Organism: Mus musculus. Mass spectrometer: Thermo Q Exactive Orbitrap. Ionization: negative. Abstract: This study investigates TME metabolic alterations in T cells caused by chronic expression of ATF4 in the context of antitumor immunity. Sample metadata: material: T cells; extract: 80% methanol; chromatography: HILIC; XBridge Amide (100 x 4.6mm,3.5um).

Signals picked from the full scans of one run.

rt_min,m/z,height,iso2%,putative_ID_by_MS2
10.86,75.009,1.1e6,-,
10.89,129.056,4.4e6,-,
10.89,214.048,8.8e5,-,
10.95,114.056,1.2e6,-,C5H8NO2-
10.98,87.009,9.3e5,-,
11.00,60.017,1.7e6,-,
11.00,102.020,6.3e5,-,C3H4NO3-
11.03,122.025,1.4e6,-,C6H4NO2-
11.03,96.960,1.3e6,-,
11.03,92.035,5.6e5,-,
11.06,89.025,4.1e7,-,
11.09,121.029,1.3e6,-,
11.09,96.970,5.4e5,-,
11.21,215.033,7.2e5,31,
11.21,102.020,6.6e5,-,C3H4NO3-
11.21,115.040,5.5e5,-,C5H7O3-
11.23,239.077,1.4e6,2,
11.23,90.028,1.4e6,-,
11.23,75.009,1.0e6,-,
11.23,179.056,6.8e5,-,
11.26,156.991,1.7e7,-,
11.26,131.071,3.1e6,-,
11.26,131.091,2.1e6,-,
11.26,122.025,1.4e6,-,
11.26,121.029,1.4e6,-,
11.26,565.049,1.1e6,4,Uridine diphosphate glucose; C15H24N2O17P2 [M-H]-
11.29,662.104,7.9e5,7,
11.29,116.035,7.8e5,-,
11.32,89.025,3.9e7,-,
11.38,89.025,3.9e7,-,
11.38,128.035,6.5e6,-,
11.38,129.056,4.2e6,-,
11.38,131.071,3.1e6,-,
11.38,162.077,4.3e5,-,
11.43,148.061,1.0e6,-,C5H10NO4-
11.46,60.017,1.9e6,-,
11.46,92.035,4.7e5,-,
11.52,187.001,2.2e6,6,
11.52,132.946,1.4e6,31,
11.52,142.975,1.2e6,6,
11.52,310.934,8.2e5,19,
11.52,156.984,7.3e5,-,
11.52,228.064,4.8e5,12,
11.54,156.991,1.1e8,7,
11.54,254.968,5.6e6,12,
11.54,352.945,4.5e6,19,
11.54,60.017,2.0e6,-,
11.54,450.922,1.6e6,23,
11.54,90.028,1.1e6,-,
11.54,157.197,4.9e5,-,
11.54,548.898,4.8e5,30,
11.54,408.912,4.4e5,28,
11.60,156.996,5.2e5,-,
11.66,74.025,1.0e6,-,
11.66,156.986,7.2e5,-,
11.68,434.948,4.6e5,20,
11.71,89.025,3.5e7,-,
11.71,336.971,1.6e6,14,
11.71,75.009,9.3e5,-,
11.77,238.994,4.2e6,7,
11.77,418.974,8.7e5,15,
11.77,278.986,6.9e5,-,
11.77,500.977,5.3e5,11,
11.80,320.997,5.0e6,6,
11.80,403.000,3.3e6,6,
11.80,360.990,5.5e5,-,
11.82,116.972,2.2e6,-,
11.82,485.003,1.6e6,8,
11.82,141.193,1.3e6,-,
11.82,567.007,1.0e6,-,
11.85,60.017,2.3e6,-,
11.88,140.842,1.1e6,-,
11.91,141.011,2.1e6,-,
11.91,141.194,1.1e6,-,
11.96,140.841,9.4e5,-,
11.96,649.011,7.3e5,-,
11.96,141.035,5.2e5,-,
11.96,140.997,5.1e5,-,
11.99,128.035,4.2e6,-,C5H6NO3-
11.99,116.972,2.1e6,-,
12.04,127.001,4.0e6,-,
12.04,141.061,8.9e5,-,
12.07,141.012,2.8e6,-,
12.07,140.971,9.5e5,-,
12.07,141.007,5.5e5,-,
12.07,198.976,4.4e5,-,
12.10,171.028,4.8e6,-,
12.10,280.978,5.1e5,-,
12.12,89.025,2.5e7,-,
12.12,60.017,2.1e6,-,
12.12,141.009,9.3e5,-,
12.12,253.030,9.0e5,-,
12.12,118.969,5.9e5,-,
12.12,140.998,5.5e5,-,
12.12,141.006,5.2e5,-,
12.15,140.843,7.7e5,-,
12.18,141.023,2.6e6,-,
12.21,263.012,3.0e6,-,
12.21,141.026,5.8e5,-,
12.23,141.024,1.1e6,-,
